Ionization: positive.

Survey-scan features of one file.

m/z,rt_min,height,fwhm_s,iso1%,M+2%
702.545,10.61,2.4e4,2,-,-
731.604,10.61,2.3e4,2,-,-
778.553,10.61,2.3e4,2,47,-
742.535,10.61,2.2e4,2,33,-
723.501,10.61,2.2e4,2,-,-
779.555,10.61,2.1e4,2,56,-
776.554,10.61,2.1e4,2,47,-
763.608,10.61,1.9e4,2,-,-
319.195,10.61,1.9e4,2,-,-
464.747,10.61,1.9e4,2,45,-
770.613,10.61,1.7e4,2,45,-
321.211,10.61,1.7e4,2,-,-
198.939,10.61,1.7e4,1,-,-
736.586,10.61,1.7e4,2,-,-
391.777,10.61,1.7e4,1,67,-
720.584,10.61,1.7e4,2,-,-
410.760,10.61,1.4e4,2,45,-
717.589,10.61,1.4e4,2,-,-
362.235,10.61,1.3e4,2,-,-
381.742,10.61,1.3e4,2,41,-
721.586,10.61,1.3e4,2,-,-
594.486,10.61,1.2e4,2,-,-
425.781,10.61,1.2e4,2,-,-
257.939,10.61,1.2e4,2,-,-
753.543,10.61,1.2e4,2,-,-
405.789,10.61,1.2e4,2,33,-
364.257,10.61,1.2e4,2,-,-
463.741,10.61,1.1e4,2,-,-
331.843,10.61,1.1e4,9,-,-
490.812,10.61,1.0e4,3,-,-
477.755,10.61,9.9e3,2,-,-
604.535,10.61,9.6e3,3,-,-
343.194,10.61,9.5e3,3,-,-
404.786,10.61,9.1e3,2,65,-
476.306,10.61,8.8e3,3,-,-
751.046,10.61,8.8e3,1,-,-
385.281,10.61,8.7e3,2,-,-
426.320,10.61,8.4e3,2,-,-
422.760,10.61,7.9e3,1,-,-
719.582,10.61,7.7e3,2,-,-
764.059,10.61,7.7e3,1,-,-
216.950,10.61,7.0e3,2,-,-
240.965,10.61,7.0e3,2,-,-
361.271,10.61,7.0e3,2,-,-
800.631,10.61,6.8e3,1,-,-
291.889,10.61,6.6e3,2,-,-
806.082,10.61,6.1e3,1,-,-
223.987,10.61,6.0e3,7,-,-
794.076,10.61,5.9e3,1,-,-
345.208,10.61,5.8e3,2,-,-
382.748,10.61,5.4e3,2,-,-
772.063,10.61,5.2e3,1,-,-
453.787,10.61,5.1e3,1,-,-
822.642,10.61,5.0e3,1,-,-
784.067,10.61,4.8e3,2,-,-
409.756,10.61,4.7e3,1,-,-
349.819,10.61,4.5e3,3,-,-
611.538,10.61,4.4e3,2,-,-
401.880,10.61,3.9e3,3,-,-
526.288,10.61,3.9e3,2,-,-
772.614,10.61,5.3e4,2,43,81
372.270,10.61,3.0e4,2,38,-
603.535,10.61,2.8e4,3,40,-
627.535,10.61,1.7e4,3,47,20
577.519,10.61,1.6e4,3,38,-
395.758,10.61,1.2e4,2,53,-
242.913,10.61,1.2e4,4,-,-
601.519,10.61,1.2e4,3,-,-
716.517,10.61,1.1e4,2,-,-
143.980,10.61,1.1e4,2,-,-
575.503,10.61,1.1e4,3,42,-
605.553,10.61,9.7e3,3,43,-
394.747,10.61,8.6e3,2,-,-
730.584,10.61,8.4e3,2,-,-
369.745,10.61,7.1e3,2,69,-
360.849,10.61,7.0e3,2,-,-
370.750,10.61,6.5e3,2,-,-
625.516,10.61,5.8e3,3,-,-
383.758,10.61,5.4e3,2,-,-
339.288,10.61,5.3e3,3,-,-
377.736,10.61,5.1e3,2,-,-
145.981,10.61,3.9e3,3,-,-
173.930,10.61,3.7e3,2,-,-
98.961,10.62,3.5e4,4,-,-
407.756,10.62,2.1e4,3,51,-
247.891,10.62,2.0e4,3,-,-
248.900,10.62,1.5e4,16,-,-
100.956,10.62,1.3e4,4,-,-
472.736,10.62,1.1e4,2,46,-
605.544,10.62,8.6e3,3,-,-
379.250,10.62,8.4e3,3,48,-
335.167,10.62,7.9e3,2,-,-
299.886,10.62,7.8e3,5,-,-
406.748,10.62,7.8e3,2,77,-
378.748,10.62,5.6e3,2,-,-
599.497,10.62,5.4e3,2,-,-
471.722,10.62,4.7e3,3,-,-
481.228,10.62,4.5e3,2,59,-
417.846,10.62,4.4e3,7,-,-
269.919,10.62,4.1e3,8,-,-
484.730,10.62,3.7e3,2,-,-
420.762,10.62,1.0e4,2,50,-
167.985,10.62,8.5e3,3,-,-
286.892,10.62,5.1e3,4,-,-
306.890,10.62,4.0e3,5,-,-
230.141,10.63,3.8e4,3,-,-
163.989,10.63,3.5e4,3,-,-
165.986,10.63,3.0e4,5,-,-
369.350,10.63,2.3e4,4,-,-
124.957,10.63,1.4e4,5,-,-
303.883,10.63,8.9e3,5,-,-
953.430,10.63,6.4e3,2,-,-
135.992,10.63,5.8e3,4,-,-
285.892,10.63,4.6e3,6,-,-
500.841,10.63,4.2e3,12,47,-
466.216,10.63,3.9e3,3,70,-
150.995,10.63,3.8e3,1,-,-
376.822,10.63,3.8e3,5,-,-
979.449,10.63,3.7e3,2,-,-
264.873,10.63,3.7e3,7,-,-
230.138,10.63,3.4e4,3,-,-
241.884,10.63,2.5e4,3,-,-
138.994,10.63,2.1e4,4,-,-
261.891,10.63,1.2e4,6,-,-
91.505,10.63,8.8e3,5,-,-
165.112,10.63,6.8e3,5,-,-
155.974,10.63,6.7e3,7,-,-
254.915,10.63,5.9e3,3,-,-
117.958,10.63,4.0e3,6,-,-
245.914,10.63,3.9e3,7,-,-
527.847,10.63,3.9e3,3,-,-
287.888,10.64,5.9e4,6,-,-
131.928,10.64,4.0e4,3,-,-
174.954,10.64,2.8e4,3,-,-
90.507,10.64,2.1e4,6,-,-
247.167,10.64,1.6e4,5,-,-
277.860,10.64,1.5e4,3,-,-
133.926,10.64,1.2e4,3,-,-
246.861,10.64,1.2e4,3,-,-
279.859,10.64,7.7e3,3,-,-
225.911,10.64,7.5e3,4,-,-
99.513,10.64,7.3e3,5,-,-
296.860,10.64,4.8e3,2,-,-
295.869,10.64,4.3e3,3,-,-
124.086,10.64,4.1e4,6,-,-
97.968,10.64,3.7e4,2,-,-
111.983,10.64,2.5e4,12,-,-
276.895,10.64,2.1e4,20,-,-
142.976,10.64,1.8e4,14,-,-
126.970,10.64,1.4e4,4,-,-
98.512,10.64,1.3e4,14,-,-
486.821,10.64,1.0e4,7,28,-
127.967,10.64,9.0e3,4,-,-
163.098,10.64,7.6e3,8,-,-
136.463,10.64,6.5e3,8,-,-
108.961,10.64,6.5e3,6,-,-
90.008,10.64,6.2e3,12,-,-
186.955,10.64,6.1e3,7,-,-
363.787,10.64,5.8e3,17,-,-
504.832,10.64,5.7e3,8,-,-
294.865,10.64,5.7e3,4,-,-
156.986,10.64,5.1e3,6,-,-
408.784,10.64,4.5e3,6,-,-
258.887,10.65,3.1e4,12,-,-
68.993,10.65,1.6e4,10,-,-
125.082,10.65,9.8e3,7,-,-
363.794,10.65,5.7e3,3,-,-
195.994,10.65,4.1e3,8,-,-
169.977,10.66,4.9e4,15,6,-
275.888,10.66,1.5e4,8,-,-
259.892,10.66,1.3e4,4,-,-
115.978,10.66,1.2e4,12,-,-
278.894,10.66,8.3e3,7,-,-
231.898,10.66,6.3e3,2,-,-
149.956,10.66,6.3e3,8,-,-
72.938,10.66,3.6e3,23,-,-
184.985,10.67,4.2e3,6,-,-
81.521,10.67,1.7e4,8,-,-
112.956,10.67,1.5e4,13,-,-
392.815,10.67,1.3e4,8,-,-
347.817,10.68,1.9e4,14,-,-
61.008,10.68,5.0e3,9,-,-
82.014,10.68,4.2e3,14,-,-
265.900,10.68,4.9e3,5,-,-
372.870,10.68,3.6e3,10,-,-
158.960,10.69,5.5e4,16,-,-
118.122,10.69,1.5e4,12,7,-
244.946,10.69,5.0e3,12,-,-
388.842,10.69,3.8e3,14,-,-
219.899,10.70,2.6e4,7,-,-
176.971,10.70,1.2e4,16,-,-
260.925,10.70,2.4e4,11,-,-
167.012,10.70,1.7e4,19,-,-
257.979,10.71,4.5e3,6,-,-
237.907,10.71,5.3e3,10,-,-
257.975,10.71,4.3e3,2,-,-
171.992,10.72,2.2e4,23,-,-
297.875,10.72,7.0e3,13,-,-
236.939,10.72,6.3e3,8,-,-
239.966,10.73,1.0e4,3,-,-
